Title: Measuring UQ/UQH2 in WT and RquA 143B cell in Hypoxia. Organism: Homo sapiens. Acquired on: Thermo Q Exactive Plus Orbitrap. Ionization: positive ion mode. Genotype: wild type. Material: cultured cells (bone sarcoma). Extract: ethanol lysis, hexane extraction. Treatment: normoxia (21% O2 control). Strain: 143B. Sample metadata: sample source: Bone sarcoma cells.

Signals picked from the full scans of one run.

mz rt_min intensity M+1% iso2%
638.624 9.68 4.7e4 - -
629.626 9.68 4.2e4 - -
965.857 9.69 6.6e4 - -
849.541 9.70 6.6e4 - -
864.513 9.70 1.0e5 66 -
880.484 9.70 5.1e4 67 -
856.587 9.70 2.1e5 - -
872.559 9.70 1.4e5 - -
870.539 9.70 5.3e4 - -
842.583 9.71 1.4e5 - -
613.341 9.71 5.7e4 - -
676.496 9.71 1.5e5 - -
840.564 9.71 1.2e5 - -
678.519 9.71 2.7e5 - -
664.505 9.71 2.5e5 - -
712.505 9.71 1.3e5 - -
600.598 9.71 7.0e4 - -
758.286 9.72 2.4e5 - -
899.496 9.72 2.3e5 - -
792.023 9.72 2.2e5 - -
860.469 9.72 2.1e5 - -
819.004 9.72 1.8e5 - -
790.238 9.72 1.5e5 - -
848.606 9.72 1.4e5 - -
616.632 9.72 1.4e5 - -
679.531 9.72 1.1e5 - -
639.571 9.72 1.1e5 - -
675.536 9.72 9.7e4 - -
608.392 9.72 8.0e4 - -
608.512 9.72 1.9e5 27 -
891.497 9.72 1.1e5 - -
712.492 9.72 1.1e5 - -
746.044 9.72 1.0e5 - -
631.556 9.72 8.5e4 - -
688.498 9.72 7.9e4 - -
606.648 9.72 6.9e4 - -
758.350 9.72 2.2e5 - -
885.466 9.72 2.1e5 - -
698.514 9.72 1.9e5 56 -
703.322 9.72 1.8e5 - -
812.023 9.72 1.4e5 - -
747.467 9.72 1.4e5 - -
701.558 9.72 1.3e5 - -
741.417 9.72 7.2e4 - -
885.459 9.72 2.2e5 74 -
770.004 9.72 2.1e5 - -
818.985 9.72 2.0e5 128 -
789.028 9.72 1.9e5 - -
900.503 9.72 1.5e5 - -
706.284 9.72 1.4e5 - -
822.006 9.72 1.3e5 - -
629.551 9.72 1.0e5 - -
819.628 9.72 2.6e5 - -
813.971 9.72 2.5e5 - -
812.977 9.72 1.7e5 - -
826.974 9.72 1.4e5 - -
669.439 9.72 4.9e4 - -
792.034 9.73 2.7e5 - -
820.466 9.73 2.6e5 - -
747.022 9.73 2.6e5 - -
827.466 9.73 2.5e5 - -
805.993 9.73 2.2e5 - -
809.468 9.73 2.2e5 - -
841.972 9.73 2.0e5 79 -
823.974 9.73 1.7e5 - -
840.980 9.73 1.3e5 - -
877.474 9.73 1.3e5 - -
876.482 9.73 1.1e5 - -
972.397 9.73 9.1e4 - -
748.997 9.73 6.0e4 - -
788.025 9.73 2.5e5 - -
825.959 9.73 2.5e5 139 -
613.621 9.73 2.4e5 - -
759.031 9.73 2.3e5 - -
793.020 9.73 2.2e5 - -
833.464 9.73 1.8e5 - -
758.036 9.73 1.5e5 - -
830.992 9.73 1.3e5 - -
848.981 9.73 1.3e5 - -
827.993 9.73 1.2e5 - -
763.017 9.73 2.7e5 - -
801.463 9.73 2.3e5 - -
811.486 9.73 2.3e5 - -
835.970 9.73 2.0e5 62 -
801.026 9.73 2.0e5 - -
843.981 9.73 1.5e5 - -
834.968 9.73 1.4e5 - -
952.416 9.73 1.3e5 - -
816.981 9.73 1.3e5 - -
838.484 9.73 2.7e5 - -
814.962 9.73 2.6e5 67 -
874.476 9.73 2.4e5 61 -
852.486 9.73 2.4e5 - -
702.412 9.73 2.3e5 - -
780.029 9.73 2.2e5 - -
752.020 9.73 2.1e5 - -
833.978 9.73 1.7e5 - -
893.455 9.73 1.6e5 - -
810.020 9.73 1.6e5 - -
630.622 9.73 1.3e5 - -
847.983 9.73 1.1e5 - -
870.968 9.73 9.4e4 133 -
740.014 9.73 5.9e4 - -
807.467 9.73 2.6e5 - -
820.993 9.73 2.3e5 - -
770.017 9.73 2.2e5 - -
762.013 9.73 2.2e5 - -
851.467 9.73 2.0e5 - -
829.972 9.73 2.0e5 91 -
737.533 9.73 1.8e5 - -
771.018 9.73 1.8e5 - -
697.397 9.73 1.5e5 - -
854.977 9.73 1.4e5 113 -
839.983 9.73 1.1e5 - -
737.054 9.73 9.7e4 - -
846.986 9.73 9.4e4 - -
735.009 9.73 8.8e4 - -
742.016 9.73 5.0e4 - -
844.460 9.74 2.7e5 - -
839.471 9.74 2.5e5 - -
795.504 9.74 2.3e5 109 -
751.011 9.74 2.1e5 - -
832.994 9.74 2.1e5 - -
863.488 9.74 2.0e5 - -
828.969 9.74 1.9e5 - -
757.004 9.74 1.7e5 - -
821.974 9.74 1.7e5 - -
810.002 9.74 1.6e5 - -
817.983 9.74 1.4e5 - -
857.464 9.74 1.4e5 - -
732.040 9.74 1.3e5 - -
856.463 9.74 1.1e5 - -
844.985 9.74 1.1e5 - -
916.463 9.74 1.1e5 - -
753.025 9.74 2.3e5 - -
814.471 9.74 2.2e5 79 -
858.480 9.74 1.4e5 - -
954.389 9.74 1.2e5 - -
860.980 9.74 8.6e4 - -
865.983 9.74 7.6e4 - -
851.477 9.74 2.1e5 - -
770.007 9.74 1.9e5 - -
780.040 9.74 1.8e5 - -
859.453 9.74 1.7e5 - -
869.468 9.74 1.7e5 - -
805.985 9.74 1.6e5 - -
838.981 9.74 1.3e5 - -
872.470 9.74 9.6e4 - -
850.473 9.74 2.2e5 - -
746.032 9.74 1.8e5 - -
823.963 9.74 1.6e5 - -
841.982 9.74 1.5e5 - -
883.453 9.74 1.2e5 - -
766.250 9.74 1.2e5 - -
605.823 9.74 1.1e5 - -
845.475 9.74 1.8e5 59 -
831.471 9.74 1.8e5 106 -
866.471 9.74 1.5e5 57 -
710.520 9.74 1.3e5 45 -
734.023 9.74 1.1e5 - -
841.462 9.74 2.6e5 - -
863.474 9.74 2.0e5 79 69
767.022 9.74 1.9e5 - -
812.973 9.74 1.7e5 - -
859.441 9.74 1.5e5 - -
839.976 9.74 1.2e5 - -
733.292 9.74 9.4e4 - -
843.437 9.75 2.2e5 - -
660.880 9.75 2.1e5 77 -
795.493 9.75 1.9e5 - -
703.830 9.75 1.9e5 - -
660.380 9.75 1.5e5 - -
810.995 9.75 1.5e5 - -
741.022 9.75 6.4e4 - -
815.979 9.75 1.7e5 - -
766.021 9.75 1.6e5 - -
812.672 9.75 1.2e5 - -
849.976 9.75 9.4e4 - -
891.477 9.75 8.9e4 - -
611.601 9.75 4.7e4 - -
787.021 9.75 2.0e5 - -
838.472 9.75 1.8e5 - -
672.498 9.75 6.3e4 - -
712.506 9.75 5.9e4 - -
837.490 9.75 1.3e5 - -
942.464 9.75 1.2e5 - -
766.317 9.75 1.1e5 - -
706.284 9.75 1.2e5 - -
870.476 9.75 1.1e5 - -
759.457 9.75 9.5e4 - -
809.984 9.75 9.0e4 - -
733.995 9.75 7.1e4 - -
715.520 9.75 6.2e4 - -
731.599 9.76 1.9e5 - -
747.025 9.76 1.8e5 - -
703.382 9.76 1.6e5 - -
812.686 9.76 1.5e5 - -
787.506 9.76 1.4e5 - -
770.022 9.76 1.2e5 - -
780.024 9.76 1.1e5 - -
